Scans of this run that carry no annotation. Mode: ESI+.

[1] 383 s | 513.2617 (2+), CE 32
ProductMz	rel. int.
72.081	11
74.060	27
83.060	6
84.045	55
84.081	12
86.097	21
87.055	5
88.039	9
91.054	4
101.071	12
110.071	100
111.074	5
129.102	12
136.075	36
165.055	7
182.081	10
201.125	24
202.127	4
213.099	14
504.247	5
507.257	5
507.589	9
507.930	5
513.268	37
579.313	5
599.535	4
606.296	5
606.541	5
606.786	5
607.026	5
610.789	6
611.285	4
649.345	4
655.359	16
655.700	4
813.419	5

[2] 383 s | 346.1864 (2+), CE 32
ProductMz	rel. int.
97.101	54
110.071	86
115.775	39
125.096	77
156.078	100
251.863	44
315.194	74
319.667	48

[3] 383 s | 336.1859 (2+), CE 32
ProductMz	rel. int.
51.482	22
84.230	26
110.071	38
134.513	26
159.050	28
165.825	26
220.015	24
262.063	100
313.181	78
322.914	47
452.842	26

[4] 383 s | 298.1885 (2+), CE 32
ProductMz	rel. int.
55.055	15
70.029	11
84.081	9
87.055	56
88.040	12
99.008	27
200.154	13
204.653	11
209.158	12
210.139	28
213.659	23
214.160	9
218.651	33
219.146	28
227.657	100
228.158	35
231.145	8
232.649	16
236.661	27
240.147	13
241.655	32
242.154	13
250.661	24
251.156	12
259.666	19
281.050	9
282.052	15
284.031	12
300.063	73
301.060	12
400.264	10
417.312	24
435.325	16
436.310	16
481.326	44
482.328	8

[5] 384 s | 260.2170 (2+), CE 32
ProductMz	rel. int.
58.065	14
60.081	6
71.086	8
76.039	11
81.070	4
82.974	4
84.081	13
85.028	100
99.081	5
112.112	16
168.925	6
183.911	14
185.927	11
186.935	6
195.951	4
201.112	37
201.919	4
203.937	13
210.138	7
213.657	6
213.921	8
213.960	15
214.167	7
219.143	5
219.875	5
227.657	8
227.938	15
231.970	12
251.704	52
252.204	14
302.801	4
332.220	4
391.295	13
415.298	5
416.295	4

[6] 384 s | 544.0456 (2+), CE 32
ProductMz	rel. int.
84.044	100
84.081	12
86.097	30
87.056	6
88.040	6
101.071	41
110.071	54
129.067	6
129.103	18
141.103	6
158.093	7
183.114	5
201.124	57
229.119	9
251.151	6
266.161	7
343.165	6
615.665	12
615.999	10
616.338	6
643.010	5
643.343	5
648.691	5
649.022	12
649.350	10
654.706	8
655.022	14
655.361	6
685.696	5
686.028	6
691.710	9
692.035	17
692.363	6
697.387	13
697.713	13
698.039	6

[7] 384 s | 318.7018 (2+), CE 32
ProductMz	rel. int.
60.862	26
84.081	68
98.432	33
105.027	26
110.071	82
123.151	31
150.764	25
156.079	42
172.608	26
202.875	61
218.869	83
220.885	81
249.100	31
291.681	40
302.758	38
318.702	100
322.951	33

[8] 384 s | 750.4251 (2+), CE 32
ProductMz	rel. int.
105.066	10
110.072	27
129.068	19
129.102	100
130.050	16
138.054	11
147.077	25
169.133	9
181.059	7
185.164	7
186.123	11
195.112	6
196.145	29
197.129	26
199.071	7
214.155	30
216.098	24
224.138	9
234.108	7
240.134	24
242.150	12
245.075	7
260.160	12
353.193	7
371.205	8
595.338	9
643.336	8
660.360	10
668.377	7
677.384	8
741.424	37
741.916	65
742.402	34
747.371	7
789.408	9
888.467	10

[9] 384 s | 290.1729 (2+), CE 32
ProductMz	rel. int.
55.055	31
63.348	16
70.029	31
70.065	23
72.134	16
72.235	17
88.039	59
93.070	21
98.024	27
114.102	58
117.068	19
133.335	19
135.080	63
137.097	20
175.117	28
214.162	25
218.869	41
219.153	36
227.657	52
228.156	69
235.669	18
237.159	57
246.166	46
250.167	22
258.167	29
267.165	26
272.164	46
272.666	31
278.210	28
281.168	74
290.173	100
337.257	31
417.307	22
418.307	32
463.315	24

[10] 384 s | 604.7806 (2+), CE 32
ProductMz	rel. int.
84.045	14
84.081	13
86.097	22
101.070	4
110.071	100
111.073	6
129.102	20
136.073	9
156.077	48
187.109	10
201.124	16
202.123	4
209.136	7
237.130	5
239.146	7
249.095	5
267.103	6
280.124	7
285.119	4
298.139	15
326.129	9
335.169	11
392.676	5
442.206	7
486.261	5
491.753	9
514.248	6
532.256	6
570.249	6
587.142	8
669.333	12
784.357	14
791.338	5
883.385	4
1053.427	6
1187.294	6

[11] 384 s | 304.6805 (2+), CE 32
ProductMz	rel. int.
58.066	12
69.035	10
73.540	10
80.618	10
81.070	30
84.044	100
84.054	14
84.081	25
85.028	13
99.081	27
110.072	11
112.112	22
130.051	27
202.875	27
205.365	10
218.870	65
219.882	10
220.884	34
227.083	10
259.145	14
295.712	39
296.193	19
353.022	13
399.305	20
415.301	14
491.278	13

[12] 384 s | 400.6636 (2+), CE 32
ProductMz	rel. int.
69.070	9
86.096	100
110.071	38
159.092	5
253.093	13
271.103	4
368.120	10
400.662	5
483.147	8
687.236	11

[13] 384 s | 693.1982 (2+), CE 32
ProductMz	rel. int.
96.044	10
101.071	21
110.072	44
120.081	10
121.028	11
126.055	27
129.102	26
132.102	18
136.076	7
138.055	100
144.066	14
167.034	7
168.066	33
186.076	18
187.144	14
197.043	6
201.123	21
204.087	24
223.109	17
229.118	8
245.188	5
251.101	6
266.164	5
274.091	18
292.098	6
343.157	6
366.139	14
414.195	5
621.996	6
819.073	6
856.426	5
1037.032	7
1101.053	7
1101.571	5
1363.410	10
1364.414	8

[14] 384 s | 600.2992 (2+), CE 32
ProductMz	rel. int.
84.044	55
84.081	32
86.097	65
101.071	21
102.055	9
110.072	100
111.075	7
120.081	10
126.055	11
129.103	35
136.076	16
147.078	10
154.525	7
159.047	14
187.144	8
201.124	22
209.307	7
213.162	8
539.771	10
591.307	9
600.294	48
695.990	22
696.330	16
854.405	10

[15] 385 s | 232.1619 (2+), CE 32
ProductMz	rel. int.
53.324	7
75.205	7
84.081	21
85.028	80
93.071	9
98.315	7
100.113	8
108.686	6
143.072	34
165.115	12
166.126	9
173.082	25
174.126	11
183.912	100
186.931	7
188.119	15
192.158	9
199.944	30
201.049	9
201.925	20
203.936	10
213.959	17
214.154	21
215.812	9
217.953	49
219.028	12
219.933	10
223.156	17
273.073	8
302.804	12

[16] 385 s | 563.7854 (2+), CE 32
ProductMz	rel. int.
84.045	39
84.081	20
86.096	56
94.026	4
100.943	4
101.071	14
110.071	100
115.085	6
120.081	9
126.055	7
129.102	24
132.101	5
136.075	5
139.966	5
144.067	5
156.078	7
186.084	8
201.124	27
203.102	7
213.098	15
231.100	6
251.152	5
266.161	4
460.281	5
512.264	8
526.263	5
563.789	61
585.323	7
645.855	6
675.688	12
717.037	6
815.403	9
886.474	6
914.482	8

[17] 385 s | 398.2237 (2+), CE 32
ProductMz	rel. int.
69.328	12
70.065	100
86.096	15
87.388	14
110.072	24
129.103	13
148.755	14
181.118	22
185.528	12
195.114	35
201.121	24
213.124	29
243.640	71
292.167	33
304.369	13
389.218	49
757.594	13

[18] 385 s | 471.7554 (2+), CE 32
ProductMz	rel. int.
70.065	18
74.060	48
84.044	32
84.081	20
86.096	9
101.071	15
102.055	20
106.050	9
110.072	38
120.081	44
129.103	20
136.077	5
140.070	34
145.061	5
159.076	5
163.069	6
166.097	7
167.082	6
168.066	21
185.092	16
203.103	98
204.106	5
231.097	59
390.724	5
418.299	7
453.741	6
462.282	5
462.751	25
463.254	8
471.754	35
533.319	5
625.379	14
694.399	15
712.414	100
713.422	31
841.448	12

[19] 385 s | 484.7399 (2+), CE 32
ProductMz	rel. int.
84.044	56
84.081	10
86.097	8
87.055	26
88.039	9
107.049	8
110.072	36
122.071	7
129.103	6
133.061	100
136.076	47
167.092	10
181.063	8
195.088	21
226.080	7
227.065	14
244.093	9
285.120	6
297.187	8
315.194	15
333.206	10
435.699	8
449.705	8
458.703	7
467.223	7
476.226	14
476.737	7
499.293	23
509.274	6
517.302	7
527.288	24
528.281	10
545.299	28
690.342	14
725.384	10
836.435	21

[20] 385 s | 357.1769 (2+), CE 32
ProductMz	rel. int.
73.624	5
74.060	12
84.045	7
86.096	38
88.040	7
94.800	5
110.071	55
156.077	22
156.103	10
183.112	8
201.124	100
225.099	24
229.117	18
285.119	32
372.154	20
373.142	6
477.684	6
485.242	26
486.241	9

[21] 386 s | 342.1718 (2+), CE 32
ProductMz	rel. int.
86.097	49
88.039	8
110.071	41
138.091	4
141.102	10
156.077	94
156.102	8
157.080	5
159.076	4
183.113	10
187.071	4
201.124	100
202.127	8
229.118	9
269.161	9
340.199	6
455.225	24
456.226	5

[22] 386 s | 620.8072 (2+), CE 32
ProductMz	rel. int.
110.072	84
130.066	6
143.081	4
159.092	10
188.103	4
195.088	5
213.098	43
216.098	6
312.167	4
569.292	4
583.293	9
583.792	5
611.808	4
612.295	8
620.808	100
630.284	4
901.458	4
929.451	8
1000.526	10
1001.533	4
1028.518	16
1029.520	6

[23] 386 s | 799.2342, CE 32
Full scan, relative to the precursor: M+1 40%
ProductMz	rel. int.
84.081	3
86.097	5
98.905	3
109.142	3
110.071	9
126.054	4
129.104	4
138.057	4
178.134	4
345.084	4
502.268	4
799.234	100

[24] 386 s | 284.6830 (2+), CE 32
ProductMz	rel. int.
60.045	32
86.096	7
100.112	6
138.053	18
156.076	6
188.068	100
252.676	5
266.671	5
275.679	10
418.294	5
436.303	8
463.315	22
464.322	5
481.325	14

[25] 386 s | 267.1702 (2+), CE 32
ProductMz	rel. int.
84.081	8
90.056	26
110.072	24
149.866	7
154.085	7
193.134	8
235.166	14
237.078	7
243.667	9
244.168	100
244.670	17
267.173	92
332.225	8
336.345	7
415.300	36

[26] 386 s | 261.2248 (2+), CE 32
ProductMz	rel. int.
58.065	24
70.065	5
81.070	9
84.081	25
85.029	21
86.032	7
98.096	6
112.113	27
174.972	20
183.269	5
201.044	8
201.180	7
202.115	5
215.178	8
219.014	9
224.182	7
252.204	12
252.712	100
253.213	26
302.408	4
302.778	5
303.238	5
376.283	6
393.313	25
463.315	5
464.384	6
513.580	5

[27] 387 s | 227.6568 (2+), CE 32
ProductMz	rel. int.
55.935	13
79.485	6
84.081	23
84.960	19
90.977	11
99.080	7
114.280	6
127.123	20
143.155	13
154.213	7
159.012	12
167.919	17
168.925	80
183.913	96
185.928	70
186.936	38
196.918	11
201.923	32
203.938	100
210.990	7
212.951	22
213.921	21
213.960	23
230.004	9
231.970	11
312.106	6

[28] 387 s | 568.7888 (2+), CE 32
ProductMz	rel. int.
84.045	4
98.097	4
110.071	37
112.087	4
113.071	20
114.055	8
115.087	4
141.066	6
152.071	6
156.077	37
183.114	5
195.113	9
201.124	6
212.140	56
213.126	5
229.119	7
239.153	4
240.134	36
241.132	6
249.100	4
251.140	5
267.108	5
532.275	5
538.757	7
547.270	6
560.276	9
560.778	4
568.789	100
661.316	5
669.332	11
760.384	8
798.375	18
799.377	6
897.444	34
898.444	12
981.511	5

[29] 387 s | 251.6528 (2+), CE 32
ProductMz	rel. int.
55.474	8
63.713	7
67.018	7
70.065	18
72.081	18
79.625	8
86.097	20
88.039	22
98.986	10
112.087	8
119.939	7
126.284	8
127.087	13
132.103	8
142.086	8
152.070	15
174.055	8
175.120	10
177.054	9
179.392	9
187.107	41
188.969	58
189.969	11
192.962	9
202.986	15
204.964	11
206.980	100
207.983	15
218.980	55
234.134	12
236.992	83
237.911	13
237.994	9
271.174	11
288.201	59
289.201	10

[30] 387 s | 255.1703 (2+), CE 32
ProductMz	rel. int.
55.054	5
69.070	5
70.065	10
112.087	8
114.103	12
145.123	10
159.120	8
166.129	10
167.118	10
168.126	28
174.126	7
181.114	9
188.123	12
190.121	5
201.168	6
206.160	4
207.143	6
214.157	5
215.165	44
215.668	8
223.162	10
224.170	22
224.673	6
228.155	12
237.160	100
237.661	27
246.165	46
246.667	13
255.172	4

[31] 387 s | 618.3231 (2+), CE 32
ProductMz	rel. int.
86.096	50
101.071	31
105.066	15
110.072	52
115.050	15
129.067	12
129.102	100
130.050	23
136.076	24
147.076	48
159.048	16
184.074	11
198.087	15
201.124	20
202.083	10
216.100	14
228.135	8
240.095	9
261.062	12
275.173	36
292.168	16
312.131	14
330.144	9
353.184	9
438.234	18
552.283	24
553.279	9
608.793	8
609.314	8
665.367	25
684.341	9
742.058	10
747.080	10
747.386	10
778.436	19
906.477	11

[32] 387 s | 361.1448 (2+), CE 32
ProductMz	rel. int.
51.107	5
68.422	4
84.044	5
84.082	5
86.097	24
110.072	41
156.077	10
201.125	7
224.084	5
247.088	8
303.631	35
361.145	100
493.181	7
584.224	5

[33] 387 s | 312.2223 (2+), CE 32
ProductMz	rel. int.
84.081	21
91.054	11
110.072	16
112.112	33
120.194	7
128.993	7
129.139	46
145.101	7
203.224	30
205.124	13
213.099	12
237.132	9
272.218	10
281.051	18
283.031	10
299.062	100

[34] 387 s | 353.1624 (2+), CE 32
ProductMz	rel. int.
72.081	16
86.096	69
102.757	15
110.071	100
111.075	15
112.699	15
120.081	17
130.048	17
156.076	75
201.122	37
229.118	22
240.134	18
287.188	23
353.159	91
452.233	20

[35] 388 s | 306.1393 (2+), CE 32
ProductMz	rel. int.
84.045	20
87.848	10
130.050	19
197.113	16
206.118	25
219.338	12
219.867	16
221.886	13
241.614	15
252.629	11
253.121	100
253.622	16
261.631	41
297.627	84
298.129	25
309.094	12

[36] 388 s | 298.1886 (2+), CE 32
ProductMz	rel. int.
81.070	6
227.152	5
227.656	4
266.020	6
281.052	12
282.051	19
283.036	5
284.030	13
300.063	100
301.058	15

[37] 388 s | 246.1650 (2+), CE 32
ProductMz	rel. int.
55.055	6
69.070	6
70.065	12
112.087	9
114.103	14
145.124	12
159.120	9
166.130	9
167.118	11
168.126	14
174.126	9
175.115	5
180.127	5
181.115	11
183.912	8
188.123	14
201.168	7
206.159	5
207.143	6
214.158	8
215.165	36
215.667	8
223.162	15
223.664	4
224.171	8
228.154	19
228.655	6
237.160	100
237.661	24
246.166	27
316.227	4

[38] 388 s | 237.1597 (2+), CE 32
ProductMz	rel. int.
55.055	12
69.070	11
70.065	24
72.081	6
73.047	15
81.069	7
93.070	6
107.053	9
112.087	14
114.103	28
124.099	6
145.123	18
146.094	6
159.120	11
166.130	12
167.117	15
174.126	14
175.118	7
181.114	11
188.122	21
192.964	9
201.169	9
204.963	10
206.978	7
207.071	24
207.142	7
214.159	9
215.165	30
215.665	7
222.980	19
223.064	100
223.163	21
225.078	7
228.154	28
228.653	6
412.292	7

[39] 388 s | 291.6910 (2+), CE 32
ProductMz	rel. int.
56.050	30
58.065	6
62.715	4
74.060	100
81.407	5
84.044	28
103.040	5
120.083	5
121.547	5
125.560	5
139.625	5
190.873	5
202.874	5
208.883	8
218.866	25
219.869	8
222.148	5
259.681	9
261.888	13
264.674	5
273.681	19
274.181	6
277.919	15
282.685	25
283.186	11
291.691	8
334.236	7
418.294	14
436.307	33
437.306	8
445.300	5
463.318	58
464.318	16
481.325	67
482.328	20
503.305	7

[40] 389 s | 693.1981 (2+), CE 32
ProductMz	rel. int.
101.071	18
102.055	9
110.071	60
120.081	19
129.102	41
130.049	9
136.076	37
147.076	10
178.087	10
185.165	14
187.145	33
195.085	10
215.139	11
223.108	100
224.109	10
231.098	9
251.102	38
350.170	9
461.284	14
621.652	15
621.993	19
647.817	9
648.083	8
746.098	9
746.363	9
750.611	11
756.360	8
778.380	15
778.633	11
778.887	13
803.394	12
803.660	9
931.965	12
932.453	15
1363.386	61
1364.380	33

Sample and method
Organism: Homo sapiens
Acquired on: Thermo Q Exactive HF-X Orbitrap
Study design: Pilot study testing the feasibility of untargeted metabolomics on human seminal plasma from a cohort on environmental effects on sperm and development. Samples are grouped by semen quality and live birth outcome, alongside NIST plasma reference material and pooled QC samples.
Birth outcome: Not-live birth
Clinical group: normal semen quality
Material: seminal plasma
Sample: seminal quality: NSQ
Data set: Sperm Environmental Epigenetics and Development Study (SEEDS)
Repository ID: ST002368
